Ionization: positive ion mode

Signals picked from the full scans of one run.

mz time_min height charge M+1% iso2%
478.442 15.56 2.3e1 - - -
306.888 15.56 1.8e1 - - -
100.955 15.56 1.4e1 - - -
614.556 15.57 5.8e1 1 40 -
509.487 15.57 3.7e1 - - -
157.083 15.57 3.3e1 - - -
469.459 15.57 1.3e1 - - -
621.606 15.58 4.8e1 - - -
558.505 15.58 4.7e1 - - -
680.699 15.58 4.3e1 - - -
629.575 15.58 3.2e1 - - -
158.969 15.58 2.8e1 - - -
730.709 15.58 2.3e1 - - -
500.507 15.58 2.1e1 - - -
103.960 15.58 2.1e1 - - -
717.698 15.58 2.0e1 - - -
742.717 15.58 1.7e1 - - -
614.568 15.58 5.9e1 - - -
670.633 15.58 4.2e1 - - -
583.597 15.58 3.3e1 - - -
486.498 15.58 1.9e1 - - -
442.444 15.58 1.5e1 - - -
644.608 15.59 6.6e1 - - -
158.964 15.59 3.6e1 - - -
716.708 15.59 3.3e1 - - -
643.584 15.59 2.8e1 - - -
458.469 15.59 1.8e1 - - -
496.487 15.60 7.1e1 - - -
676.676 15.60 4.7e1 - - -
544.488 15.60 4.1e1 - - -
625.644 15.60 2.9e1 - - -
713.666 15.60 1.6e1 - - -
527.530 15.61 3.3e1 - - -
684.639 15.61 3.2e1 - - -
705.692 15.61 2.2e1 - - -
408.338 15.61 2.1e1 - - -
546.503 15.62 7.1e1 - - -
582.588 15.62 7.1e1 - - -
539.533 15.62 5.5e1 - - -
182.964 15.62 5.4e1 - - -
468.455 15.62 3.7e1 - - -
675.659 15.62 3.4e1 - - -
698.641 15.62 2.8e1 - - -
249.920 15.62 1.2e1 - - -
565.546 15.63 6.9e1 - - -
586.539 15.63 5.9e1 - - -
672.635 15.63 4.1e1 - - -
480.458 15.63 3.5e1 - - -
584.500 15.63 2.8e1 - - -
529.562 15.63 1.8e1 - - -
745.724 15.63 1.4e1 - - -
707.493 15.63 1.1e1 - - -
523.505 15.64 3.9e1 - - -
157.089 15.64 3.8e1 - - -
643.601 15.64 3.0e1 - - -
630.601 15.64 6.9e1 - - -
567.562 15.64 6.7e1 - - -
528.528 15.64 4.8e1 - - -
686.659 15.64 4.4e1 1 58 -
702.694 15.64 4.3e1 - - -
677.667 15.64 3.5e1 - - -
714.685 15.64 3.1e1 - - -
142.991 15.64 3.0e1 - - -
265.975 15.64 1.4e1 - - -
605.581 15.65 5.8e1 - - -
532.490 15.65 5.4e1 - - -
658.629 15.65 5.2e1 - - -
617.578 15.65 4.7e1 - - -
603.570 15.65 4.6e1 - - -
647.630 15.65 4.4e1 - - -
706.717 15.65 2.7e1 - - -
719.732 15.65 1.7e1 - - -
105.954 15.65 1.2e1 - - -
101.968 15.65 1.2e1 - - -
758.736 15.65 1.1e1 - - -
609.616 15.66 5.1e1 - - -
466.428 15.66 3.3e1 - - -
545.499 15.66 1.9e1 - - -
438.401 15.66 1.5e1 - - -
638.642 15.67 7.2e1 - - -
646.615 15.67 6.5e1 - - -
688.669 15.67 4.8e1 - - -
535.507 15.67 4.6e1 - - -
542.565 15.67 3.8e1 1 56 -
495.466 15.67 2.9e1 - - -
712.672 15.67 2.6e1 - - -
671.617 15.67 1.9e1 - - -
733.745 15.67 1.3e1 - - -
563.537 15.68 5.7e1 - - -
718.717 15.68 3.1e1 - - -
704.704 15.69 3.6e1 - - -
667.684 15.69 2.7e1 - - -
505.446 15.69 1.8e1 - - -
595.596 15.69 5.4e1 - - -
583.588 15.69 3.5e1 - - -
685.634 15.69 2.4e1 - - -
553.553 15.70 7.1e1 - - -
644.616 15.70 6.6e1 - - -
504.464 15.70 2.6e1 - - -
682.621 15.70 2.6e1 - - -
490.434 15.70 1.7e1 - - -
484.483 15.71 5.8e1 - - -
621.615 15.71 5.0e1 - - -
494.464 15.71 4.8e1 - - -
535.496 15.71 3.8e1 - - -
518.477 15.71 3.7e1 - - -
657.632 15.71 2.4e1 - - -
543.575 15.71 2.3e1 - - -
136.024 15.71 1.7e1 - - -
713.666 15.71 1.6e1 - - -
129.989 15.71 1.3e1 - - -
541.550 15.72 4.2e1 - - -
158.966 15.72 3.1e1 - - -
243.886 15.72 2.5e1 - - -
591.567 15.73 6.4e1 - - -
633.607 15.73 5.5e1 - - -
688.684 15.73 5.2e1 - - -
678.694 15.73 4.6e1 1 70 -
549.511 15.73 4.1e1 - - -
584.605 15.73 3.3e1 - - -
696.635 15.73 2.3e1 - - -
341.261 15.73 1.4e1 - - -
634.863 15.73 1.4e1 - - -
546.502 15.74 6.6e1 - - -
579.568 15.74 6.4e1 - - -
498.504 15.74 6.0e1 - - -
686.666 15.74 4.1e1 1 69 -
530.467 15.74 3.1e1 - - -
763.447 15.74 3.0e1 - - -
458.464 15.74 2.0e1 - - -
512.520 15.75 7.2e1 - - -
591.562 15.75 6.1e1 - - -
649.647 15.75 4.7e1 - - -
483.469 15.75 2.1e1 - - -
515.536 15.75 1.7e1 - - -
762.781 15.75 1.2e1 - - -
551.540 15.75 6.2e1 - - -
544.491 15.75 3.4e1 - - -
470.465 15.75 3.0e1 - - -
533.498 15.75 2.8e1 - - -
716.695 15.75 2.8e1 - - -
138.977 15.75 1.6e1 - - -
186.148 15.75 1.4e1 - - -
567.562 15.76 7.0e1 - - -
614.570 15.76 6.0e1 - - -
670.638 15.76 5.3e1 - - -
528.550 15.76 4.4e1 - - -
706.707 15.76 3.4e1 - - -
715.693 15.76 1.5e1 - - -
141.987 15.77 4.2e1 - - -
547.494 15.77 4.1e1 - - -
716.711 15.77 3.6e1 - - -
223.988 15.77 3.5e1 - - -
629.575 15.77 3.2e1 - - -
743.731 15.77 1.6e1 - - -
600.553 15.78 5.9e1 - - -
506.472 15.78 4.8e1 - - -
700.671 15.78 3.7e1 - - -
597.621 15.78 3.5e1 - - -
527.533 15.78 3.2e1 - - -
486.494 15.78 2.7e1 - - -
687.637 15.78 2.5e1 - - -
481.462 15.78 1.7e1 - - -
563.531 15.79 6.2e1 - - -
656.613 15.79 4.8e1 - - -
637.644 15.79 4.7e1 - - -
698.656 15.79 3.4e1 - - -
561.510 15.79 3.2e1 - - -
158.968 15.79 3.1e1 - - -
689.672 15.79 2.6e1 - - -
720.725 15.79 2.4e1 - - -
500.510 15.79 2.3e1 - - -
442.445 15.79 1.6e1 - - -
652.669 15.80 6.2e1 - - -
690.693 15.80 5.4e1 - - -
575.528 15.80 5.1e1 - - -
395.219 15.80 4.2e1 - - -
627.565 15.80 3.4e1 - - -
443.345 15.80 1.9e1 - - -
726.701 15.80 1.9e1 - - -
101.011 15.80 1.6e1 - - -
625.538 15.80 1.4e1 - - -
676.672 15.80 6.7e1 - - -
508.483 15.80 6.3e1 - - -
704.695 15.80 4.7e1 - - -
535.509 15.80 3.9e1 - - -
706.721 15.80 3.7e1 - - -
643.593 15.80 3.2e1 - - -
557.477 15.80 2.1e1 - - -
515.365 15.80 1.4e1 - - -
581.574 15.81 6.4e1 - - -
647.629 15.81 4.7e1 - - -
573.515 15.81 3.4e1 - - -
601.547 15.81 3.3e1 - - -
641.605 15.81 3.0e1 - - -
507.473 15.81 2.7e1 - - -
570.498 15.81 2.6e1 - - -
703.685 15.81 2.6e1 - - -
355.275 15.81 1.7e1 - - -
635.620 15.82 5.9e1 - - -
140.997 15.82 5.6e1 - - -
603.564 15.82 5.2e1 - - -
645.611 15.82 3.9e1 - - -
509.493 15.82 3.6e1 - - -
657.604 15.82 3.0e1 - - -
730.708 15.82 2.6e1 - - -
495.474 15.82 2.4e1 - - -
102.087 15.82 1.5e1 - - -
245.885 15.82 1.1e1 - - -
190.899 15.82 1.1e1 - - -
579.566 15.83 6.4e1 - - -
577.544 15.83 5.5e1 - - -
687.656 15.83 3.0e1 - - -
674.658 15.84 6.1e1 - - -
635.630 15.84 5.2e1 - - -
523.505 15.84 4.7e1 - - -
661.643 15.84 4.5e1 - - -
223.991 15.84 3.8e1 - - -
157.084 15.84 3.8e1 - - -
529.367 15.84 3.4e1 - - -
492.445 15.84 3.3e1 - - -
143.069 15.84 1.3e1 - - -
581.584 15.85 6.2e1 - - -
586.534 15.85 5.6e1 - - -
441.318 15.85 4.5e1 - - -
468.460 15.85 3.3e1 - - -
724.671 15.85 2.7e1 - - -
599.511 15.85 2.0e1 - - -
567.566 15.85 7.0e1 - - -
551.531 15.85 6.2e1 - - -
630.603 15.85 5.7e1 - - -
666.690 15.85 5.0e1 - - -
649.629 15.85 4.9e1 - - -
575.530 15.85 4.4e1 - - -
514.535 15.85 4.2e1 - - -
243.889 15.85 3.6e1 - - -
718.703 15.85 3.1e1 - - -
466.441 15.85 2.8e1 - - -
696.641 15.85 2.6e1 - - -
672.646 15.86 5.7e1 - - -
651.660 15.86 4.8e1 - - -
558.500 15.86 4.5e1 - - -
100.014 15.86 2.9e1 - - -
533.489 15.86 2.7e1 - - -
339.341 15.86 2.1e1 - - -
408.345 15.86 1.6e1 - - -
619.594 15.87 5.7e1 - - -
484.493 15.87 4.1e1 - - -
587.534 15.87 3.5e1 - - -
513.514 15.87 3.5e1 - - -
629.579 15.87 3.1e1 - - -
499.505 15.87 2.6e1 - - -
683.632 15.87 1.7e1 - - -
393.308 15.87 1.5e1 - - -
601.554 15.88 4.3e1 - - -
541.548 15.88 4.2e1 - - -
625.641 15.88 3.8e1 - - -
691.679 15.88 2.9e1 - - -
223.986 15.88 2.8e1 - - -
519.472 15.88 2.5e1 - - -
758.750 15.88 1.9e1 - - -
656.608 15.89 5.6e1 - - -
702.682 15.89 4.1e1 - - -
639.646 15.89 3.7e1 - - -
407.331 15.89 3.7e1 - - -
694.719 15.89 3.5e1 - - -
680.693 15.89 3.1e1 - - -
643.586 15.89 2.8e1 - - -
505.244 15.89 2.3e1 - - -
165.995 15.89 1.7e1 - - -
697.627 15.89 1.6e1 - - -
569.578 15.90 5.9e1 - - -
609.614 15.90 5.0e1 - - -
497.487 15.90 2.4e1 - - -
478.438 15.90 2.3e1 - - -
490.441 15.90 2.1e1 - - -
136.022 15.90 1.5e1 - - -
515.422 15.90 1.3e1 - - -
678.685 15.91 6.8e1 - - -
692.695 15.91 5.2e1 - - -
597.609 15.91 4.6e1 - - -
706.707 15.91 4.4e1 - - -
675.657 15.91 3.8e1 - - -
615.561 15.91 3.6e1 - - -
584.514 15.91 3.1e1 - - -
726.691 15.91 2.5e1 - - -
556.478 15.91 2.0e1 - - -
471.333 15.91 1.7e1 - - -
556.580 15.91 5.6e1 - - -
688.675 15.91 5.5e1 - - -
182.967 15.91 4.2e1 - - -
544.486 15.91 3.3e1 - - -
626.669 15.91 3.2e1 - - -
696.665 15.91 3.0e1 - - -
573.507 15.91 2.8e1 - - -
553.547 15.92 6.2e1 - - -
482.471 15.92 5.4e1 - - -
430.916 15.92 3.5e1 - - -
547.506 15.92 3.4e1 - - -
728.693 15.92 2.5e1 - - -
388.845 15.92 1.3e1 - - -
642.596 15.93 6.2e1 - - -
633.616 15.93 5.0e1 - - -
542.558 15.93 4.9e1 - - -
702.670 15.93 4.4e1 - - -
506.469 15.93 4.3e1 - - -
611.625 15.93 3.6e1 - - -
513.528 15.93 2.7e1 - - -
740.710 15.93 2.6e1 - - -
142.995 15.93 2.2e1 - - -
399.305 15.93 2.0e1 - - -
456.452 15.93 1.8e1 - - -
758.738 15.93 1.7e1 - - -
508.492 15.94 6.6e1 - - -
614.567 15.94 6.5e1 - - -
591.568 15.94 6.2e1 - - -
672.645 15.94 6.2e1 1 51 -
647.626 15.94 5.4e1 - - -
537.512 15.94 5.2e1 - - -
670.635 15.94 4.3e1 - - -
146.980 15.94 3.5e1 - - -
115.092 15.94 1.0e1 - - -
496.486 15.95 6.8e1 - - -
546.498 15.95 5.8e1 - - -
756.723 15.95 2.3e1 - - -
709.716 15.95 1.6e1 - - -
140.995 15.96 5.0e1 - - -
572.517 15.96 4.9e1 - - -
665.662 15.96 4.4e1 - - -
535.507 15.96 4.0e1 - - -
507.471 15.96 2.6e1 - - -
165.991 15.96 1.8e1 - - -
715.693 15.96 1.8e1 - - -
653.676 15.96 3.9e1 - - -
679.684 15.96 3.2e1 - - -
553.560 15.97 5.8e1 - - -
689.681 15.97 3.0e1 - - -
516.454 15.97 1.9e1 - - -
557.584 15.97 1.6e1 - - -
560.518 15.98 7.1e1 - - -
651.653 15.98 4.9e1 - - -
111.521 15.98 4.4e1 - - -
700.674 15.98 4.2e1 - - -
430.920 15.98 3.8e1 - - -
625.650 15.98 3.7e1 - - -
585.617 15.98 2.0e1 - - -
450.403 15.98 1.9e1 - - -
681.572 15.98 1.1e1 - - -
623.629 15.99 6.4e1 - - -
600.552 15.99 5.7e1 - - -
570.583 15.99 5.3e1 - - -
690.691 15.99 5.3e1 - - -
688.664 15.99 5.2e1 - - -
514.534 15.99 3.8e1 - - -
523.502 15.99 3.3e1 - - -
486.500 15.99 2.8e1 - - -
362.932 15.99 2.1e1 - - -
458.470 15.99 1.9e1 - - -
143.072 15.99 1.6e1 - - -
142.990 15.99 1.5e1 - - -
741.710 15.99 1.3e1 - - -
250.174 15.99 1.3e1 - - -
609.616 16.00 5.8e1 - - -
635.621 16.00 5.6e1 - - -
569.588 16.00 5.0e1 - - -
637.646 16.00 4.5e1 - - -
625.635 16.00 4.3e1 - - -
561.513 16.00 4.3e1 - - -
407.339 16.00 4.0e1 - - -
265.965 16.00 4.0e1 - - -
103.960 16.00 2.9e1 - - -
711.661 16.00 2.2e1 - - -
421.337 16.00 1.6e1 - - -
101.507 16.00 1.4e1 - - -
652.675 16.01 5.9e1 - - -
525.516 16.01 4.3e1 - - -
667.680 16.01 3.3e1 - - -
519.478 16.01 2.7e1 - - -
456.456 16.01 1.8e1 - - -
170.094 16.01 1.6e1 - - -
102.128 16.01 1.1e1 - - -
678.685 16.02 6.5e1 - - -
673.637 16.02 3.3e1 - - -
528.544 16.02 3.1e1 - - -
182.962 16.02 2.9e1 - - -
742.716 16.02 2.3e1 - - -
464.424 16.02 2.3e1 - - -
437.325 16.02 1.1e1 - - -
512.514 16.02 6.3e1 - - -
563.529 16.02 5.7e1 - - -
649.643 16.02 4.9e1 - - -
651.666 16.02 4.8e1 - - -
583.590 16.02 4.7e1 - - -
680.704 16.02 4.3e1 1 47 -
726.690 16.02 2.7e1 - - -
586.540 16.03 6.2e1 - - -
645.615 16.03 5.2e1 - - -
558.503 16.03 4.3e1 - - -
480.450 16.03 3.8e1 - - -
716.694 16.03 3.8e1 - - -
